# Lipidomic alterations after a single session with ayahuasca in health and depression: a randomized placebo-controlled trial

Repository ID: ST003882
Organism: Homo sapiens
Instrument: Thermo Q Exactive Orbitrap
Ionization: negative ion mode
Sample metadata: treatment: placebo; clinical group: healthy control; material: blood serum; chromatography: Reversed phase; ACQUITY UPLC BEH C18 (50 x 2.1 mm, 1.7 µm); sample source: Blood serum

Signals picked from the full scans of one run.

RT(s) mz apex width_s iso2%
738 214.189 2.1e5 17 -
738 355.153 2.0e5 13 -
738 329.197 2.0e5 6 -
738 466.434 1.7e5 8 -
739 257.176 3.5e5 76 -
739 425.327 3.1e5 84 -
739 347.208 3.1e5 37 -
739 351.252 2.5e5 12 -
739 369.191 2.4e5 9 -
739 411.161 2.2e5 7 -
739 258.984 2.2e5 6 -
740 184.098 3.3e5 108 -
740 291.145 2.6e5 9 -
740 287.045 2.1e5 14 -
740 381.205 2.0e5 8 -
740 186.031 1.8e5 4 -
740 153.023 1.8e5 5 -
740 467.205 3.1e5 53 -
740 377.182 2.1e5 19 -
740 358.962 1.8e5 11 -
741 405.213 4.0e5 97 -
741 271.155 3.3e5 53 -
742 212.129 3.8e5 110 -
742 171.066 3.5e5 103 -
742 133.992 3.3e5 101 -
742 198.114 3.2e5 101 -
742 495.442 3.2e5 19 -
742 125.995 3.0e5 40 -
742 391.234 1.9e5 12 -
742 668.603 1.6e5 9 -
742 173.082 4.1e5 56 -
742 303.181 3.9e5 75 -
742 327.145 3.6e5 85 -
742 549.525 3.6e5 74 -
742 408.190 3.6e5 103 -
742 137.061 2.6e5 11 -
742 477.270 2.5e5 10 -
742 283.228 2.5e5 22 -
742 381.132 2.2e5 17 -
742 225.150 2.0e5 7 -
742 141.012 1.8e5 12 -
742 253.085 1.8e5 8 -
742 451.379 1.8e5 6 -
742 330.165 1.6e5 4 -
743 397.332 3.3e5 98 -
743 131.071 3.1e5 20 -
743 337.205 2.4e5 8 -
743 355.213 2.4e5 7 -
744 229.144 4.1e5 130 -
744 369.265 2.3e5 30 -
744 280.979 2.2e5 9 -
744 313.202 1.8e5 5 -
745 419.228 4.2e5 61 -
745 382.341 2.4e5 19 -
745 233.103 1.9e5 6 -
745 443.046 1.9e5 7 -
745 509.353 3.0e5 37 -
745 287.994 2.8e5 39 -
745 447.271 1.9e5 13 -
746 341.233 4.0e5 107 -
746 197.082 2.8e5 22 -
746 145.087 2.6e5 22 -
746 369.168 2.4e5 8 -
746 471.259 1.9e5 6 -
747 351.158 3.0e5 6 -
747 365.236 2.8e5 6 -
747 257.240 2.5e5 21 -
747 281.037 2.2e5 6 -
747 385.296 1.7e5 6 -
748 501.307 2.2e5 13 -
748 432.951 1.8e5 6 -
748 483.173 2.4e5 23 -
748 329.197 2.3e5 30 -
748 478.230 2.3e5 9 -
748 291.145 2.1e5 4 -
748 509.253 2.1e5 19 -
749 241.072 3.0e5 10 -
749 117.056 2.5e5 28 -
749 297.170 2.2e5 5 -
749 439.210 2.2e5 6 -
749 519.031 2.0e5 6 -
749 362.982 1.9e5 17 -
749 216.994 1.8e5 6 -
749 481.426 1.7e5 4 -
749 259.082 1.7e5 10 -
749 355.249 1.6e5 5 -
750 423.179 3.9e5 96 -
750 419.265 3.5e5 90 -
750 661.548 3.0e5 46 -
750 425.195 2.5e5 10 -
750 315.254 2.4e5 24 -
750 126.905 2.0e5 12 -
750 282.252 1.9e5 4 -
750 327.191 3.6e5 101 -
750 261.134 3.6e5 100 -
750 261.171 1.9e5 6 -
750 167.071 1.7e5 6 -
751 353.216 2.1e5 20 -
752 231.124 2.9e5 49 -
752 211.098 2.6e5 40 -
752 201.150 2.3e5 24 -
752 495.225 2.2e5 7 -
753 227.054 2.7e5 42 -
753 267.124 2.6e5 24 -
753 438.198 2.2e5 11 -
753 407.148 2.0e5 13 -
753 233.103 1.9e5 4 -
753 425.276 1.9e5 12 -
753 355.212 1.8e5 7 -
753 110.976 2.6e5 36 -
753 523.255 2.4e5 10 -
753 243.196 2.1e5 11 -
753 197.118 2.0e5 8 -
753 145.087 1.8e5 12 -
753 394.270 1.5e5 9 -
753 353.270 1.4e5 9 -
754 253.143 3.1e5 104 -
754 467.374 2.5e5 31 -
755 165.067 2.9e5 27 -
755 418.215 2.6e5 42 -
755 514.304 2.2e5 5 -
755 547.312 1.9e5 8 -
755 443.045 2.8e5 10 -
755 385.259 2.7e5 17 -
755 359.244 2.4e5 15 -
755 131.071 2.2e5 21 -
755 302.999 2.1e5 6 -
755 371.244 2.0e5 7 -
755 452.214 2.0e5 5 -
755 387.239 2.0e5 9 -
755 489.191 1.7e5 5 -
756 445.208 2.9e5 27 -
756 436.182 2.7e5 9 -
756 187.061 2.5e5 27 -
756 343.140 2.2e5 13 -
756 186.031 1.7e5 7 -
757 197.082 3.3e5 30 -
757 353.306 2.7e5 17 -
757 320.110 2.4e5 15 -
757 383.317 2.2e5 27 -
757 314.168 2.1e5 7 -
757 457.998 1.9e5 8 -
758 321.111 3.4e5 43 -
758 389.290 2.1e5 15 -
758 166.087 2.0e5 15 -
758 284.991 2.1e5 9 -
758 347.207 2.0e5 4 -
758 621.001 2.0e5 9 -
758 465.986 1.9e5 8 -
758 469.221 1.8e5 3 -
758 111.045 1.7e5 12 -
760 253.107 2.7e5 32 -
760 385.223 2.5e5 20 -
760 461.276 2.2e5 16 -
760 234.976 2.1e5 23 -
760 471.259 2.0e5 5 -
761 355.153 2.6e5 13 -
761 475.291 1.9e5 9 -
761 280.040 1.8e5 14 -
761 203.983 1.6e5 13 -
761 425.195 2.5e5 24 -
761 434.203 2.1e5 5 -
761 776.615 2.0e5 12 -
761 233.103 1.8e5 6 -
762 467.313 2.8e5 8 -
762 487.290 2.8e5 12 -
762 341.223 2.2e5 7 -
762 409.332 2.1e5 20 -
762 425.364 2.0e5 8 -
762 195.103 1.8e5 14 -
763 127.076 3.8e5 98 -
763 319.176 2.4e5 27 -
763 112.077 2.2e5 22 -
763 141.023 2.2e5 17 -
763 391.198 1.9e5 12 -
763 317.124 1.7e5 4 -
763 194.989 2.4e5 7 -
763 422.205 2.1e5 10 -
763 216.994 2.0e5 18 -
764 360.017 3.1e5 63 -
764 452.214 2.4e5 24 -
764 357.132 1.9e5 15 -
765 519.149 3.7e5 59 -
765 473.282 3.4e5 17 -
765 381.132 2.8e5 27 -
765 425.276 2.4e5 18 -
765 357.156 2.3e5 7 -
765 341.160 1.7e5 14 -
765 382.341 1.6e5 9 -
766 349.142 3.4e5 38 -
766 457.245 2.5e5 17 -
766 126.905 2.2e5 25 -
766 552.266 2.1e5 7 -
766 369.168 2.0e5 27 -
766 367.134 2.0e5 14 -
766 381.205 2.0e5 5 -
766 343.249 1.9e5 5 -
766 245.176 1.9e5 12 -
766 389.291 1.5e5 4 -
766 377.218 2.6e5 10 -
